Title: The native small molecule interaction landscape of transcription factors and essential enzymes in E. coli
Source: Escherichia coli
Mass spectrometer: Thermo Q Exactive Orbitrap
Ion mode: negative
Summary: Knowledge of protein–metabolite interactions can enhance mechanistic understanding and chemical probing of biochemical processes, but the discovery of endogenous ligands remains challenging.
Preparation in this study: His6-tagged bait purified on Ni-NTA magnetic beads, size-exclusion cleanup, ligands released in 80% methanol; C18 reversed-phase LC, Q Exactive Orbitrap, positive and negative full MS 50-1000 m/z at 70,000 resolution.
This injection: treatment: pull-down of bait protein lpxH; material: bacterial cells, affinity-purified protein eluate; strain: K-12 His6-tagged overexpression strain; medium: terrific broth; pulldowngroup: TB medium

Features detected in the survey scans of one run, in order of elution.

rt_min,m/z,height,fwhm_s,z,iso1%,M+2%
5.30,237.134,1.6e4,48,-,-,-
5.30,199.043,1.5e4,11,-,-,-
5.32,256.846,5.4e4,19,-,-,-
5.32,214.858,4.7e4,19,-,-,-
5.32,116.962,2.6e4,10,-,-,-
5.32,218.852,2.1e4,16,-,-,-
5.32,305.124,1.5e4,14,-,-,-
5.35,240.087,5.1e4,18,-,-,-
5.37,125.899,5.1e4,6,-,-,-
5.37,178.843,3.5e4,33,-,-,-
5.37,278.828,2.3e4,20,-,-,-
5.37,233.191,1.4e4,8,-,-,-
5.39,401.327,2.4e4,308,-,-,-
5.39,231.175,2.1e4,41,-,-,-
5.39,337.796,2.0e4,13,-,-,-
5.39,189.127,1.7e4,11,-,-,-
5.39,209.118,1.6e4,18,-,-,-
5.41,116.894,3.1e4,55,-,-,-
5.41,340.794,2.1e4,28,-,-,-
5.41,303.108,1.6e4,29,-,-,-
5.41,212.092,1.5e4,13,-,-,-
5.41,251.128,1.5e4,18,-,-,-
5.41,314.033,1.5e4,11,-,-,-
5.41,187.115,1.3e4,14,-,-,-
5.43,119.052,1.1e5,39,-,-,-
5.43,144.102,2.2e4,11,-,-,-
5.43,127.014,1.9e4,84,-,-,-
5.43,201.149,1.6e4,8,-,-,-
5.45,125.899,6.0e4,5,-,-,-
5.45,127.002,1.9e4,29,-,-,-
5.45,219.050,1.8e4,32,-,-,-
5.45,226.006,1.7e4,44,-,-,-
5.47,156.920,5.4e4,108,-,-,-
5.47,180.102,1.6e4,14,-,-,-
5.47,271.155,1.5e4,8,-,-,-
5.47,271.082,1.4e4,13,-,-,-
5.47,191.070,1.3e4,15,-,-,-
5.49,137.034,2.6e4,294,-,-,-
5.49,138.909,2.6e4,51,-,-,-
5.49,338.795,1.9e4,25,-,-,-
5.49,300.810,1.8e4,20,-,-,-
5.49,145.068,1.6e4,20,-,-,-
5.49,330.308,1.5e4,11,-,-,-
5.51,149.023,2.9e4,338,-,-,-
5.51,297.170,1.7e4,22,-,-,-
5.51,181.049,1.7e4,30,-,-,-
5.54,179.074,1.2e5,6,-,-,-
5.54,330.999,2.7e4,331,-,-,-
5.54,359.171,1.8e4,8,-,-,-
5.54,157.013,1.5e4,10,-,-,-
5.56,215.164,6.7e4,8,-,-,-
5.56,137.096,1.7e4,36,-,-,-
5.58,125.899,6.7e4,8,-,-,-
5.58,244.874,5.2e4,48,-,-,-
5.58,299.186,2.6e4,52,-,-,-
5.58,194.988,1.6e4,15,-,-,-
5.60,207.102,1.6e4,24,-,-,-
5.62,484.231,8.7e4,36,1,29,-
5.62,241.870,2.1e4,41,-,-,-
5.62,233.190,1.6e4,9,-,-,-
5.64,277.144,8.4e4,5,-,-,-
5.64,150.008,2.6e4,86,-,-,-
5.64,143.914,1.9e4,36,-,-,-
5.64,196.024,1.5e4,19,-,-,-
5.66,162.048,2.1e4,272,-,-,-
5.68,262.852,1.8e4,28,-,-,-
5.68,212.092,1.7e4,18,-,-,-
5.71,140.977,2.1e4,33,-,-,-
5.71,350.838,1.8e4,22,-,-,-
5.73,125.899,7.4e4,14,-,-,-
5.73,152.107,1.5e4,14,-,-,-
5.75,244.985,1.1e5,14,-,-,-
5.75,180.988,7.0e4,19,-,-,-
5.75,284.867,4.0e4,43,-,-,-
5.75,163.078,2.1e4,51,-,-,-
5.75,206.949,1.4e4,9,-,-,-
5.75,201.149,1.4e4,8,-,-,-
5.77,162.981,1.8e4,31,-,-,-
5.77,187.116,1.7e4,6,-,-,-
5.79,184.967,3.4e4,34,-,-,-
5.79,221.118,1.9e4,46,-,-,-
5.79,440.860,1.6e4,14,-,-,-
5.81,161.063,3.6e4,25,-,-,-
5.81,146.992,3.5e4,104,-,-,-
5.81,135.047,2.2e4,31,-,-,-
5.81,166.956,2.1e4,25,-,-,-
5.81,144.974,2.1e4,23,-,-,-
5.81,204.087,1.7e4,9,-,-,-
5.83,160.083,4.0e4,17,-,-,-
5.83,390.831,2.2e4,27,-,-,-
5.83,456.803,1.8e4,15,-,-,-
5.83,167.107,1.7e4,29,-,-,-
5.83,324.859,1.6e4,8,-,-,-
5.83,307.139,1.6e4,14,-,-,-
5.83,355.176,1.5e4,17,-,-,-
5.85,122.966,5.9e4,38,-,-,-
5.85,334.896,5.8e4,25,-,-,-
5.85,294.903,3.3e4,32,-,-,-
5.85,225.185,1.9e4,58,-,-,-
5.85,144.054,1.6e4,22,-,-,-
5.87,254.103,2.4e4,5,-,-,-
5.87,269.077,1.9e4,39,-,-,-
5.87,174.048,1.9e4,18,-,-,-
5.87,230.945,1.5e4,6,-,-,-
5.90,118.941,1.4e4,9,-,-,-
5.92,400.867,3.6e4,25,-,-,-
5.92,147.080,2.7e4,20,-,-,-
5.92,162.018,2.4e4,223,-,-,-
5.92,293.175,2.0e4,10,-,-,-
5.92,253.082,2.0e4,46,-,-,-
5.92,210.040,1.9e4,8,-,-,-
5.92,150.956,1.9e4,13,-,-,-
5.92,391.197,1.8e4,14,-,-,-
5.92,139.050,1.8e4,43,-,-,-
5.92,233.924,1.7e4,8,-,-,-
5.92,343.139,1.5e4,15,-,-,-
5.92,135.080,1.5e4,10,-,-,-
5.94,125.899,8.8e4,27,-,-,-
5.94,188.938,5.4e4,36,-,-,-
5.94,169.069,2.0e4,48,-,-,-
5.94,271.082,1.8e4,9,-,-,-
5.94,174.949,1.6e4,18,-,-,-
5.94,256.926,1.5e4,10,-,-,-
5.96,237.113,3.1e4,19,-,-,-
5.96,190.954,2.6e4,28,-,-,-
5.98,247.170,1.6e4,5,-,-,-
6.00,177.055,2.1e4,275,-,-,-
6.00,195.138,1.9e4,51,-,-,-
6.00,131.053,1.8e4,9,-,-,-
6.00,231.175,1.8e4,9,-,-,-
6.02,271.191,5.4e4,8,-,-,-
6.02,219.050,1.8e4,30,-,-,-
6.02,234.932,1.8e4,18,-,-,-
6.02,359.207,1.7e4,19,-,-,-
6.02,145.068,1.4e4,10,-,-,-
6.04,189.127,1.6e4,22,-,-,-
6.04,150.063,1.4e4,9,-,-,-
6.07,209.118,2.2e4,13,-,-,-
6.07,210.113,1.7e4,13,-,-,-
6.09,175.086,4.0e4,10,-,-,-
6.09,149.044,3.6e4,290,-,-,-
6.09,171.977,3.2e4,227,-,-,-
6.09,109.028,1.8e4,79,-,-,-
6.09,187.115,1.8e4,6,-,-,-
6.09,242.103,1.7e4,11,-,-,-
6.09,311.150,1.6e4,72,-,-,-
6.09,202.108,1.5e4,15,-,-,-
6.11,152.070,2.1e4,194,-,-,-
6.13,433.244,2.2e4,5,-,-,-
6.13,230.945,2.0e4,23,-,-,-
6.13,168.056,1.8e4,29,-,-,-
6.15,166.993,5.8e4,9,-,-,-
6.15,191.055,4.6e4,213,-,-,-
6.15,156.943,3.7e4,223,-,-,-
6.15,150.956,1.9e4,10,-,-,-
6.15,197.044,1.5e4,9,-,-,-
6.17,230.985,1.1e5,10,-,-,-
6.17,270.207,6.4e4,5,-,-,-
6.17,158.089,2.6e4,306,-,-,-
6.17,212.092,1.9e4,19,-,-,-
6.17,226.108,1.8e4,11,-,-,-
6.17,301.038,1.7e4,9,-,-,-
6.19,191.019,7.6e4,30,-,-,-
6.19,135.029,6.3e4,212,-,-,-
6.19,208.934,4.3e4,31,-,-,-
6.19,368.870,2.4e4,16,-,-,-
6.19,157.013,2.0e4,22,-,-,-
6.21,235.953,8.8e4,33,-,-,-
6.21,327.181,7.9e4,9,-,-,-
6.21,290.893,3.9e4,18,-,-,-
6.21,297.170,2.9e4,44,-,-,-
6.21,193.035,2.3e4,158,-,-,-
6.21,403.197,1.7e4,8,-,-,-
6.21,251.128,1.7e4,18,-,-,-
6.23,176.935,2.7e4,24,-,-,-
6.23,172.105,2.6e4,323,-,-,-
6.23,295.155,2.2e4,6,-,-,-
6.23,196.884,2.0e4,10,-,-,-
6.23,330.308,1.7e4,11,-,-,-
6.26,196.894,3.7e4,24,-,-,-
6.26,131.016,2.7e4,281,-,-,-
6.26,207.050,2.2e4,200,-,-,-
6.26,144.102,1.8e4,6,-,-,-
6.28,256.846,6.7e4,65,-,-,-
6.30,187.133,3.2e4,196,-,-,-
6.30,146.045,2.8e4,246,-,-,-
6.30,399.762,2.6e4,20,-,-,-
6.30,316.779,2.6e4,20,-,-,-
6.32,223.097,1.8e4,18,-,-,-
6.34,236.979,8.3e4,14,-,-,-
6.34,398.761,3.9e4,58,-,-,-
6.34,397.762,3.8e4,58,-,-,-
6.34,163.087,3.1e4,316,-,-,-
6.34,311.186,2.1e4,23,-,-,-
6.36,255.196,6.8e4,69,-,-,-
6.36,307.155,2.8e4,11,-,-,-
6.36,145.031,2.6e4,252,-,-,-
6.36,271.191,2.0e4,9,-,-,-
6.36,402.764,1.9e4,14,-,-,-
6.36,134.046,1.9e4,33,-,-,-
6.38,338.795,5.9e4,42,-,-,-
6.38,396.762,3.0e4,39,-,-,-
6.38,162.981,2.7e4,16,-,-,-
6.38,316.847,2.1e4,16,-,-,-
6.38,189.127,1.9e4,10,-,-,-
6.40,270.904,5.7e4,51,-,-,-
6.40,400.762,5.7e4,61,-,-,-
6.40,294.982,5.2e4,10,-,-,-
6.40,337.796,5.2e4,57,-,-,-
6.40,270.888,4.8e4,64,-,-,-
6.40,334.797,4.2e4,61,-,-,-
6.40,369.300,3.7e4,7,-,-,-
6.40,300.018,3.7e4,51,-,-,-
6.40,290.176,3.4e4,8,-,-,-
6.40,394.764,3.4e4,45,-,-,-
6.40,235.871,3.3e4,50,-,-,-
6.40,171.019,2.9e4,342,-,-,-
6.40,387.202,2.4e4,77,-,-,-
6.40,357.155,2.1e4,7,-,-,-
6.40,137.096,2.0e4,11,-,-,-
6.40,357.228,1.9e4,13,-,-,-
6.42,214.859,7.8e4,67,-,-,-
6.42,116.070,3.8e4,366,-,-,-
6.42,242.220,2.9e4,328,-,-,-
6.42,179.034,2.4e4,311,-,-,-
6.42,275.150,2.3e4,62,-,-,-
6.42,325.293,2.2e4,299,-,-,-
6.42,118.028,1.8e4,10,-,-,-
6.44,249.149,2.9e4,312,-,-,-
6.44,185.111,2.4e4,193,-,-,-
6.46,274.880,7.5e4,58,-,-,-
6.46,241.870,5.7e4,64,-,-,-
6.46,286.002,5.1e4,54,-,-,-
6.46,130.086,4.9e4,333,-,-,-
6.46,218.852,4.0e4,62,-,-,-
6.46,176.894,3.2e4,103,-,-,-
6.46,253.082,2.3e4,16,-,-,-
6.46,152.070,2.2e4,20,-,-,-
6.46,285.170,2.1e4,9,-,-,-
6.46,150.956,2.1e4,16,-,-,-
6.46,229.127,2.0e4,10,-,-,-
6.46,433.244,2.0e4,10,-,-,-
6.46,491.286,2.0e4,9,-,-,-
6.48,236.105,1.2e5,5,-,-,-
6.48,350.860,1.1e5,46,1,28,-
6.48,221.154,7.7e4,5,-,-,-
6.48,241.976,7.5e4,65,-,-,-
6.48,218.104,6.5e4,10,-,-,-
6.48,393.101,4.5e4,7,-,-,-
6.48,209.154,4.1e4,16,-,-,-
6.48,169.122,3.6e4,353,-,-,-
6.48,342.798,3.5e4,42,-,-,-
6.48,221.117,3.4e4,16,-,-,-
6.48,197.902,2.7e4,35,-,-,-
6.48,271.155,2.6e4,25,-,-,-
6.48,318.848,2.4e4,34,-,-,-
6.48,243.872,2.1e4,20,-,-,-
6.51,225.149,4.5e4,21,-,-,-
6.51,195.138,2.4e4,20,-,-,-
6.53,147.083,6.1e4,36,-,-,-
6.53,295.155,5.1e4,11,-,-,-
6.53,262.852,2.7e4,45,-,-,-
6.53,169.069,2.3e4,33,-,-,-
6.53,165.091,2.0e4,16,-,-,-
6.55,241.180,4.2e4,72,-,-,-
6.55,339.796,3.6e4,42,-,-,-
6.55,144.102,2.4e4,11,-,-,-
6.55,195.065,2.2e4,305,-,-,-
6.55,299.186,2.2e4,24,-,-,-
6.57,125.899,9.2e4,26,-,-,-
6.57,116.894,3.6e4,56,-,-,-
6.57,168.102,2.6e4,195,-,-,-
6.57,139.002,2.5e4,244,-,-,-
6.57,315.181,2.5e4,133,-,-,-
6.57,161.035,2.4e4,152,-,-,-
6.57,165.058,2.3e4,25,-,-,-
6.59,280.983,1.2e5,6,-,-,-
6.59,344.979,1.2e5,6,-,-,-
6.59,340.795,8.4e4,56,-,-,-
6.59,341.233,4.7e4,21,-,-,-
6.59,397.186,3.5e4,6,-,-,-
6.59,151.987,3.3e4,182,-,-,-
6.59,290.893,2.2e4,6,-,-,-
6.61,250.144,9.4e4,9,-,-,-
6.61,411.348,5.9e4,6,-,-,-
6.61,170.995,3.8e4,191,-,-,-
6.61,177.094,2.7e4,24,-,-,-
6.61,269.175,2.4e4,91,-,-,-
6.61,122.031,2.0e4,14,-,-,-
6.63,336.795,3.1e4,30,-,-,-
6.63,198.149,2.6e4,6,-,-,-
6.63,224.027,2.4e4,37,-,-,-
6.65,217.180,4.8e4,9,-,-,-
6.65,221.103,3.0e4,9,-,-,-
6.65,188.092,2.7e4,12,-,-,-
6.65,211.060,2.5e4,15,-,-,-
6.67,149.063,3.0e4,170,-,-,-
6.69,325.238,4.6e4,10,-,-,-
6.69,118.040,2.9e4,249,-,-,-
6.69,301.038,2.9e4,24,-,-,-
6.69,229.126,2.4e4,19,-,-,-
6.71,387.192,6.6e4,6,-,-,-
6.71,197.154,5.1e4,10,-,-,-
6.71,260.818,4.4e4,76,-,-,-
6.71,399.275,4.3e4,11,-,-,-
6.71,116.961,3.6e4,61,-,-,-
6.71,214.180,3.6e4,5,-,-,-
6.71,227.985,3.0e4,21,-,-,-
6.71,186.040,2.6e4,102,-,-,-
6.71,133.066,2.5e4,17,-,-,-
6.71,247.118,2.3e4,15,-,-,-
6.73,315.254,5.0e4,10,-,-,-
6.73,191.111,3.9e4,19,-,-,-
6.73,136.039,3.4e4,347,-,-,-
6.73,209.081,2.8e4,124,-,-,-
6.73,399.762,2.2e4,9,-,-,-
6.75,285.207,3.2e4,47,-,-,-
6.75,261.222,2.7e4,222,-,-,-
6.75,211.169,2.6e4,7,-,-,-
6.75,255.160,2.6e4,146,-,-,-
6.75,237.113,2.2e4,7,-,-,-
6.78,394.975,4.9e4,9,-,-,-
6.78,214.070,2.7e4,276,-,-,-
6.80,362.744,2.7e4,47,-,-,-
6.82,125.899,1.1e5,19,-,-,-
6.82,383.280,6.4e4,14,-,-,-
6.82,327.254,5.4e4,7,-,-,-
6.82,453.395,5.4e4,5,-,-,-
6.82,286.976,5.0e4,6,-,-,-
6.82,248.080,4.8e4,7,-,-,-
6.82,341.197,2.5e4,30,-,-,-
6.82,315.108,2.4e4,7,-,-,-
6.84,431.219,1.1e5,5,-,-,-
6.84,295.831,5.1e4,63,-,-,-
6.84,380.032,4.4e4,30,-,-,-
6.84,261.819,3.0e4,56,-,-,-
6.86,194.071,1.2e5,7,-,-,-
6.86,177.040,8.4e4,31,-,-,-
6.86,235.097,3.3e4,6,-,-,-
6.86,234.157,2.6e4,335,-,-,-
6.88,179.055,8.7e4,12,-,-,-
6.88,311.223,3.7e4,59,-,-,-
6.88,150.008,2.3e4,9,-,-,-
6.90,245.154,4.2e4,6,-,-,-
6.90,387.311,4.2e4,5,-,-,-
6.90,244.997,3.0e4,17,-,-,-
6.90,258.818,2.9e4,51,-,-,-
6.90,110.974,2.8e4,22,-,-,-
6.90,185.111,2.8e4,10,-,-,-
6.90,146.992,2.6e4,7,-,-,-
6.92,281.143,1.1e5,15,-,-,-
6.92,311.259,3.2e4,6,-,-,-
6.92,329.143,3.2e4,5,-,-,-
6.92,163.087,2.8e4,27,-,-,-
6.94,368.976,1.2e5,7,-,-,-
6.94,212.165,4.7e4,5,-,-,-
6.94,119.024,3.4e4,353,-,-,-
6.94,110.023,2.9e4,27,-,-,-
6.94,186.040,2.8e4,23,-,-,-
6.94,295.155,2.5e4,5,-,-,-
6.94,150.055,2.5e4,12,-,-,-
6.96,243.196,1.1e5,6,-,-,-
6.96,519.272,8.9e4,6,-,-,-
6.96,161.099,6.2e4,31,-,-,-
6.96,225.185,4.1e4,10,-,-,-
6.96,173.099,3.0e4,21,-,-,-
6.96,153.018,2.8e4,253,-,-,-
6.98,367.285,5.1e4,21,-,-,-
6.98,385.296,4.4e4,11,-,-,-
6.98,194.988,3.0e4,65,-,-,-
7.00,277.181,6.5e4,12,-,-,-
7.00,145.031,2.5e4,15,-,-,-
7.02,125.899,1.2e5,11,-,-,-
7.02,344.223,5.5e4,5,-,-,-
7.02,495.441,4.8e4,5,-,-,-
7.02,441.322,3.4e4,6,-,-,-
7.02,283.228,2.4e4,15,-,-,-
7.04,249.149,4.6e4,19,-,-,-
7.06,163.075,1.2e5,42,-,-,-
7.06,425.327,7.8e4,6,-,-,-
7.06,127.896,7.0e4,95,-,-,-
7.06,169.848,6.9e4,89,-,-,-
7.06,343.158,4.1e4,5,-,-,-
7.06,175.024,3.9e4,172,-,-,-
7.06,156.943,3.4e4,10,-,-,-
7.06,169.069,3.2e4,31,-,-,-
7.06,180.066,3.0e4,38,-,-,-
7.06,271.155,2.9e4,10,-,-,-
7.06,208.934,2.7e4,14,-,-,-
7.09,132.899,1.1e5,99,-,-,-
7.09,115.919,7.9e4,110,-,-,-
7.09,151.057,5.6e4,32,-,-,-
7.09,149.955,4.8e4,79,-,-,-
7.09,259.819,4.7e4,69,-,-,-
7.09,298.246,4.2e4,15,-,-,-
7.09,205.126,4.2e4,22,-,-,-
7.09,293.124,4.0e4,50,-,-,-
7.09,158.045,3.9e4,110,-,-,-
7.09,149.951,3.8e4,72,-,-,-
7.09,225.076,3.7e4,66,-,-,-
